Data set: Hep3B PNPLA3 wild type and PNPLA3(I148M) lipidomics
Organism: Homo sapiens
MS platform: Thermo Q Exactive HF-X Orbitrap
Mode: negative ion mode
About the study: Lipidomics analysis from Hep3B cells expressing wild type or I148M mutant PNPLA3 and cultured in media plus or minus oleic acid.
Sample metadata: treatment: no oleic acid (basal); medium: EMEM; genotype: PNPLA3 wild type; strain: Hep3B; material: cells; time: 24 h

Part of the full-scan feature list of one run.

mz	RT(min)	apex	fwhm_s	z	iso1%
719.5864	12.18	7.0e4	18	-	-
1563.1247	12.18	6.8e4	8	-	-
752.1444	12.18	6.4e4	3	-	-
313.2383	12.18	6.1e4	11	-	-
584.5449	12.18	5.7e4	4	-	-
888.4978	12.19	9.5e4	10	1	72
934.6477	12.19	8.8e4	9	-	-
474.2860	12.19	6.5e4	12	-	-
650.1950	12.19	5.3e4	6	-	-
773.5355	12.19	4.9e4	9	-	-
239.0922	12.19	4.4e4	22	-	-
727.6017	12.19	4.2e4	17	-	-
227.0921	12.19	3.9e4	17	-	-
570.5103	12.21	1.3e5	6	-	-
1122.7157	12.21	1.1e5	9	1	75
226.9656	12.21	6.2e4	23	-	-
681.6152	12.21	6.1e4	6	-	-
762.5999	12.22	2.3e5	20	-	-
735.5189	12.22	1.4e5	7	1	47
735.5817	12.22	1.4e5	28	-	-
481.4625	12.22	1.2e5	35	-	-
788.5882	12.22	1.2e5	10	-	-
737.6781	12.22	1.0e5	8	-	-
877.5752	12.22	8.7e4	33	-	-
743.5944	12.22	8.6e4	26	-	-
715.6122	12.22	7.6e4	30	-	-
738.5858	12.22	4.8e4	9	-	-
930.6231	12.24	1.1e5	13	-	-
805.6660	12.24	8.7e4	7	1	63
638.4983	12.24	7.9e4	5	-	-
742.6325	12.24	7.1e4	24	-	-
280.9830	12.24	6.0e4	25	-	-
934.5813	12.24	4.1e4	11	-	-
311.2227	12.24	3.9e4	12	-	-
439.4156	12.25	1.8e5	40	-	-
880.5328	12.25	1.4e5	11	1	63
897.5028	12.25	8.3e4	7	-	-
800.5461	12.26	1.9e5	21	-	-
902.5152	12.26	1.4e5	11	-	-
299.9189	12.26	1.2e5	13	-	-
859.5898	12.26	1.1e5	16	1	64
219.8782	12.26	6.9e4	24	-	-
904.5288	12.26	5.9e4	5	-	-
672.4975	12.26	4.7e4	11	-	-
970.5011	12.28	6.3e4	11	1	80
407.1686	12.28	5.7e4	15	-	-
661.4816	12.28	5.4e4	4	-	-
617.5821	12.28	5.2e4	6	-	-
629.4437	12.28	4.5e4	9	-	-
794.6324	12.29	3.5e5	23	1	26
825.6344	12.29	2.6e5	12	-	-
777.6350	12.29	2.3e5	16	-	-
896.4988	12.29	1.3e5	9	-	-
763.6039	12.29	1.1e5	17	-	-
264.9343	12.29	4.7e4	12	-	-
720.5893	12.29	4.1e4	13	-	-
359.0708	12.29	3.8e4	14	-	-
242.9432	12.31	1.8e5	27	-	-
903.6067	12.31	1.0e5	5	-	-
931.6275	12.31	6.9e4	12	-	-
786.5667	12.31	5.3e4	11	-	-
233.9302	12.31	5.2e4	23	-	-
685.5681	12.31	4.4e4	5	-	-
329.2334	12.31	3.7e4	6	-	-
226.9781	12.32	1.2e5	13	-	-
329.0325	12.32	9.6e4	15	-	-
892.6065	12.32	7.7e4	19	-	-
952.5514	12.32	6.4e4	13	1	52
271.0160	12.32	5.9e4	9	-	-
228.9055	12.32	5.2e4	10	-	-
946.5342	12.32	4.0e4	5	-	-
910.5804	12.34	8.4e4	13	-	-
300.0964	12.34	7.9e4	22	-	-
990.5664	12.35	6.9e4	10	-	-
770.5743	12.35	6.1e4	12	-	-
689.5020	12.35	6.0e4	12	-	-
523.5095	12.35	4.0e4	14	-	-
212.9104	12.35	3.8e4	8	-	-
249.9779	12.37	1.3e5	37	-	-
690.5079	12.37	8.4e4	6	1	37
812.5819	12.38	3.1e5	8	-	-
799.5501	12.38	1.5e5	6	-	-
698.5133	12.38	9.1e4	8	1	43
1032.5385	12.38	6.2e4	6	-	-
765.5542	12.38	5.5e4	7	-	-
858.6009	12.38	4.9e4	10	-	-
897.5673	12.40	2.5e5	8	1	42
964.5506	12.40	1.2e5	8	1	45
822.5274	12.40	7.6e4	5	-	-
666.5103	12.40	4.2e4	5	-	-
922.5791	12.41	2.6e5	13	1	55
713.5130	12.41	1.8e5	11	-	-
467.4468	12.41	1.5e5	39	-	-
762.5663	12.41	1.3e5	13	-	-
483.4418	12.41	1.1e5	60	-	-
724.5296	12.41	9.7e4	6	-	-
462.3223	12.41	4.1e4	11	-	-
835.5722	12.41	4.1e4	7	-	-
911.5751	12.43	1.3e5	6	1	55
972.5955	12.43	1.1e5	4	-	-
737.6776	12.43	8.0e4	6	-	-
764.5807	12.44	5.9e4	3	-	-
914.5362	12.46	2.0e5	4	-	-
1612.1510	12.47	3.1e5	4	1	69
801.6143	12.47	2.2e5	8	-	-
1509.1582	12.47	2.1e5	4	-	-
909.5235	12.47	1.6e5	5	-	-
808.5108	12.47	1.4e5	5	-	-
820.5862	12.47	1.4e5	4	-	-
778.9455	12.49	3.1e5	3	-	-
214.4190	12.49	2.5e5	8	-	-
1589.1543	12.49	1.6e5	5	-	-
1535.1719	12.50	3.0e5	6	1	67
785.9426	12.50	1.8e5	4	-	-
784.9260	12.52	2.9e5	5	-	-
773.2631	12.52	1.6e5	4	-	-
1500.0977	12.53	3.1e5	4	1	82
908.5198	12.53	2.4e5	9	-	-
804.7411	12.54	3.6e5	16	-	-
1606.1242	12.54	2.9e5	8	1	109
760.5251	12.56	2.7e5	3	-	-
302.8321	12.56	2.3e5	16	-	-
796.5494	12.56	1.9e5	6	-	-
1524.1037	12.59	2.5e5	6	1	96
805.9858	12.60	3.4e5	14	-	-
918.5546	12.60	2.5e5	21	1	72
201.3945	12.62	3.1e5	14	-	-
837.5500	12.62	2.8e5	6	-	-
790.1237	12.62	1.8e5	6	-	-
886.6100	12.63	2.6e5	6	-	-
201.4000	12.63	2.6e5	17	-	-
1594.1800	12.63	2.2e5	8	-	-
1526.1124	12.65	3.7e5	11	-	-
796.5473	12.65	2.5e5	7	-	-
207.6481	12.65	1.7e5	17	-	-
772.5946	12.66	3.1e5	7	-	-
302.8271	12.67	1.8e5	13	-	-
823.6592	12.69	1.8e5	11	-	-
804.7154	12.70	3.7e5	10	-	-
1618.1920	12.70	2.9e5	10	-	-
963.6277	12.70	1.6e5	9	-	-
940.5509	12.72	3.3e5	16	-	-
809.5925	12.72	2.0e5	8	-	-
1598.1359	12.72	1.6e5	3	-	-
207.6531	12.72	1.6e5	12	-	-
1658.1541	12.73	2.0e5	9	1	129
830.1615	12.75	2.2e5	9	3	206
831.1647	12.75	1.5e5	3	3	162
207.8991	12.75	1.2e5	11	-	-
960.5517	12.76	2.4e5	10	-	-
1450.0836	12.76	1.5e5	5	-	-
483.4415	12.76	1.1e5	17	-	-
214.4189	12.77	2.4e5	5	-	-
803.5659	12.77	1.7e5	16	-	-
214.1346	12.77	1.2e5	15	-	-
1624.1480	12.77	1.1e5	5	-	-
888.5763	12.80	3.6e5	8	-	-
846.4807	12.80	3.1e5	8	-	-
281.2490	12.80	2.5e5	13	-	-
1570.1020	12.80	2.1e5	13	1	88
717.8833	12.80	1.7e5	6	-	-
868.6083	12.82	1.9e5	17	1	72
805.9982	12.82	1.9e5	9	-	-
816.5746	12.83	2.9e5	23	-	-
1615.1695	12.85	2.5e5	11	-	-
830.1381	12.85	1.4e5	6	-	-
743.9113	12.85	1.3e5	6	-	-
736.6795	12.86	2.3e5	10	-	-
742.1535	12.86	2.0e5	7	-	-
1640.1820	12.86	1.9e5	11	1	100
860.5910	12.86	1.9e5	9	-	-
244.9853	12.86	1.7e5	9	-	-
800.5462	12.86	1.6e5	6	-	-
762.5300	12.88	1.9e5	7	-	-
1614.1666	12.89	3.2e5	9	-	-
742.9083	12.89	2.8e5	8	-	-
872.4979	12.92	3.5e5	11	1	57
878.5128	12.92	2.2e5	5	-	-
856.5271	12.92	1.7e5	12	-	-
249.9780	12.92	1.6e5	7	-	-
826.5017	12.92	1.6e5	6	-	-
1175.2904	12.92	1.1e5	7	-	-
649.5140	12.93	2.5e5	25	-	-
242.9433	12.93	1.5e5	4	-	-
1395.8346	12.95	2.2e5	5	1	61
710.6497	12.95	2.1e5	13	-	-
704.5241	12.98	2.3e5	6	-	-
1044.8577	12.99	1.8e5	5	-	-
881.5269	13.01	3.0e5	10	-	-
473.2823	13.01	1.9e5	28	-	-
1602.1494	13.01	1.6e5	12	1	99
303.2326	13.02	2.5e5	7	-	-
481.3322	13.02	1.8e5	17	-	-
425.4001	13.02	1.5e5	49	-	-
1030.8756	13.04	3.4e5	10	-	-
903.5168	13.04	1.8e5	14	-	-
1514.1129	13.04	1.7e5	10	-	-
731.6214	13.04	1.7e5	21	-	-
1500.1015	13.04	1.2e5	10	-	-
302.8288	13.05	1.9e5	17	-	-
664.5148	13.07	1.4e5	5	-	-
913.5811	13.08	3.3e5	6	1	83
710.6511	13.08	1.9e5	5	-	-
1075.8858	13.08	1.6e5	6	-	-
862.5572	13.09	1.8e5	8	-	-
483.4420	13.09	1.1e5	23	-	-
784.5112	13.11	2.5e5	5	-	-
1580.1570	13.11	1.2e5	7	-	-
808.5887	13.11	1.0e5	18	-	-
878.5904	13.12	1.5e5	16	-	-
922.5141	13.12	1.2e5	5	-	-
1604.1642	13.12	6.8e4	5	-	-
1327.8101	13.14	2.1e5	6	1	74
829.5817	13.14	1.4e5	25	-	-
762.5284	13.14	7.1e4	6	-	-
1512.0923	13.14	6.1e4	14	-	-
802.6162	13.15	8.0e4	5	-	-
830.1596	13.15	6.8e4	5	-	-
777.6123	13.17	1.5e5	7	-	-
859.6191	13.17	1.0e5	19	-	-
236.9297	13.17	6.3e4	5	-	-
1140.7253	13.18	1.2e5	4	1	65
775.5949	13.18	1.1e5	12	-	-
804.4885	13.18	1.1e5	6	-	-
1575.1366	13.18	7.6e4	7	-	-
1564.1468	13.18	7.5e4	5	-	-
1044.8551	13.18	6.2e4	14	-	-
645.1499	13.18	5.2e4	6	-	-
804.1699	13.18	4.3e4	4	-	-
704.5230	13.20	2.0e5	11	1	46
214.1346	13.20	1.6e5	138	-	-
834.6018	13.20	1.5e5	16	-	-
940.5508	13.20	1.2e5	12	1	51
439.4156	13.21	2.1e5	75	-	-
214.4160	13.21	1.3e5	8	-	-
1617.1859	13.21	1.3e5	13	-	-
294.1792	13.21	6.8e4	17	-	-
847.5843	13.21	6.4e4	17	-	-
462.3224	13.21	4.7e4	14	-	-
966.5662	13.23	2.1e5	23	-	-
1533.0836	13.23	6.9e4	5	-	-
207.6529	13.23	5.0e4	16	-	-
269.2123	13.23	4.7e4	33	-	-
1566.1588	13.23	4.3e4	8	-	-
1590.1671	13.24	1.1e5	17	1	105
830.1660	13.24	6.8e4	11	3	221
207.6480	13.24	5.9e4	17	-	-
822.5643	13.24	5.8e4	9	-	-
207.8991	13.24	3.9e4	13	-	-
1529.1349	13.26	2.6e5	9	1	60
856.5283	13.26	1.7e5	18	1	54
865.5779	13.26	1.5e5	20	1	39
750.5427	13.26	1.4e5	4	1	41
1596.1185	13.26	1.1e5	7	1	70
843.5456	13.26	1.1e5	6	-	-
831.0413	13.26	7.9e4	12	-	-
820.5626	13.26	6.8e4	17	-	-
297.1622	13.26	5.5e4	13	-	-
426.4036	13.26	4.9e4	13	-	-
740.5238	13.26	4.9e4	8	-	-
801.5731	13.27	3.1e5	12	-	-
1379.8412	13.27	3.0e5	7	1	88
872.4972	13.27	2.7e5	10	1	60
1502.1176	13.27	2.0e5	9	1	79
1486.0841	13.27	2.0e5	6	1	99
960.5507	13.27	1.5e5	20	-	-
742.9184	13.27	1.3e5	8	1	46
826.5020	13.27	9.7e4	9	-	-
742.1821	13.27	9.3e4	10	1	59
454.4347	13.27	8.8e4	75	-	-
748.4710	13.27	8.1e4	11	-	-
736.6802	13.27	8.0e4	10	-	-
772.5758	13.27	6.7e4	16	-	-
788.5016	13.27	6.1e4	10	-	-
1571.1079	13.27	5.1e4	7	-	-
805.0043	13.27	4.8e4	11	-	-
313.2384	13.27	4.8e4	12	-	-
737.6717	13.27	4.7e4	4	-	-
839.6070	13.27	4.5e4	17	-	-
878.5137	13.29	3.6e5	10	1	43
830.6851	13.29	1.4e5	8	-	-
940.4852	13.29	1.2e5	10	1	46
946.5015	13.29	1.0e5	11	1	47
239.0923	13.29	5.4e4	49	-	-
302.8330	13.29	5.1e4	11	-	-
864.6122	13.29	4.5e4	8	-	-
853.6441	13.30	3.0e5	16	-	-
1616.1802	13.30	9.8e4	19	-	-
869.6103	13.30	7.6e4	26	-	-
715.6129	13.30	6.9e4	72	-	-
1017.8387	13.30	5.5e4	11	-	-
214.4128	13.31	1.1e5	9	-	-
742.6381	13.31	8.2e4	4	-	-
961.5530	13.31	8.1e4	14	-	-
914.5525	13.31	6.6e4	12	-	-
764.5221	13.31	5.5e4	7	-	-
830.1376	13.31	5.1e4	12	-	-
528.4700	13.31	4.5e4	24	-	-
941.6099	13.31	4.4e4	6	-	-
1097.8603	13.33	1.2e5	19	-	-
795.6351	13.33	8.1e4	15	-	-
1076.8888	13.33	6.3e4	15	-	-
1480.8899	13.33	6.0e4	5	-	-
757.6461	13.33	4.9e4	44	-	-
220.8771	13.33	4.8e4	13	-	-
285.2071	13.33	4.0e4	39	-	-
915.5978	13.34	3.1e5	7	1	47
839.5629	13.34	1.4e5	14	-	-
840.5752	13.34	1.3e5	32	-	-
901.5847	13.34	1.2e5	7	-	-
800.5605	13.34	1.1e5	11	-	-
1028.5367	13.34	8.1e4	17	-	-
944.5723	13.34	6.0e4	20	-	-
869.5628	13.34	5.3e4	7	-	-
645.4498	13.34	4.8e4	53	-	-
312.1720	13.34	4.5e4	13	-	-
510.4976	13.34	4.0e4	6	-	-
359.0708	13.34	4.0e4	17	-	-
862.5980	13.38	1.9e5	15	1	61
1025.5582	13.38	8.2e4	5	1	42
1019.5393	13.38	7.0e4	5	-	-
207.0882	13.38	5.9e4	75	-	-
831.0234	13.38	5.8e4	11	-	-
690.5302	13.38	5.2e4	5	-	-
816.6357	13.38	4.6e4	9	-	-
957.5693	13.39	3.4e5	6	1	44
842.5918	13.39	2.8e5	17	1	64
967.5690	13.39	1.2e5	24	1	29
216.8792	13.39	5.8e4	12	-	-
1035.5577	13.39	4.6e4	5	-	-
657.4749	13.39	4.4e4	15	-	-
903.5982	13.39	4.4e4	17	-	-
629.4439	13.39	3.9e4	8	-	-
484.4457	13.39	3.8e4	16	-	-
777.6373	13.40	1.6e5	14	1	52
750.5302	13.40	1.2e5	23	-	-
822.5280	13.40	9.6e4	7	1	43
791.6183	13.40	6.3e4	15	-	-
844.5364	13.40	5.2e4	8	-	-
935.5391	13.40	4.0e4	7	-	-
842.5340	13.42	1.8e5	6	-	-
873.6703	13.42	9.8e4	12	1	42
859.5831	13.42	6.8e4	16	-	-
1345.7938	13.42	5.5e4	3	-	-
868.6075	13.43	1.3e5	27	-	-
877.5818	13.43	9.8e4	12	-	-
1034.5533	13.43	7.3e4	29	-	-
910.5199	13.43	5.8e4	9	-	-
212.9987	13.43	4.2e4	6	-	-
851.5639	13.43	3.7e4	10	-	-
1383.8352	13.45	8.4e4	6	1	66
751.5350	13.45	5.0e4	19	-	-
992.5800	13.45	4.4e4	5	-	-
1150.7475	13.47	2.5e5	8	1	67
1422.8159	13.47	4.4e4	5	-	-
1353.8248	13.48	3.6e5	7	1	70
629.4810	13.48	6.8e4	5	-	-
1380.8441	13.48	5.3e4	6	-	-
697.4694	13.48	4.0e4	7	-	-
1166.7411	13.49	7.9e4	7	1	73
1008.5380	13.49	4.6e4	17	-	-
1030.7044	13.51	3.3e5	7	1	62
848.5428	13.51	8.7e4	7	1	59
1421.8124	13.51	5.9e4	5	-	-
904.6201	13.52	3.0e5	9	1	51
860.5611	13.52	1.1e5	7	1	40
786.6117	13.52	3.7e4	6	-	-
704.5235	13.54	2.1e5	7	1	41
723.4891	13.56	4.2e4	13	-	-
843.6479	13.58	5.0e4	23	-	-
932.6387	13.58	3.9e4	9	-	-
1066.6722	13.60	3.6e5	7	1	68
762.5663	13.60	3.4e5	19	1	59
655.4966	13.60	7.9e4	9	1	39
661.5046	13.60	5.0e4	4	-	-
611.4892	13.60	4.6e4	6	-	-
841.6463	13.62	3.3e5	19	-	-
824.5426	13.62	2.1e5	14	-	-
1251.7942	13.62	1.9e5	5	1	66
954.5678	13.62	1.0e5	31	-	-
885.6328	13.62	5.5e4	17	-	-
892.5319	13.62	5.0e4	14	-	-
1022.5537	13.62	4.8e4	31	-	-
862.5579	13.63	9.6e4	16	-	-
948.5494	13.63	6.2e4	26	-	-
610.5415	13.63	6.1e4	6	-	-
636.5191	13.63	6.0e4	6	-	-
948.5964	13.63	5.8e4	13	-	-
568.5311	13.65	2.1e5	7	1	40
280.9830	13.65	5.6e4	72	-	-
1580.1639	13.65	4.8e4	13	1	104
860.5402	13.66	2.9e5	7	1	57
842.6466	13.66	1.7e5	23	-	-
759.5708	13.66	1.3e5	14	-	-
874.6087	13.66	1.2e5	6	1	46
847.6169	13.66	1.1e5	17	-	-
825.5479	13.66	1.0e5	12	-	-
214.4141	13.66	9.4e4	17	-	-
941.6116	13.66	7.9e4	5	1	62
955.5695	13.66	7.0e4	26	-	-
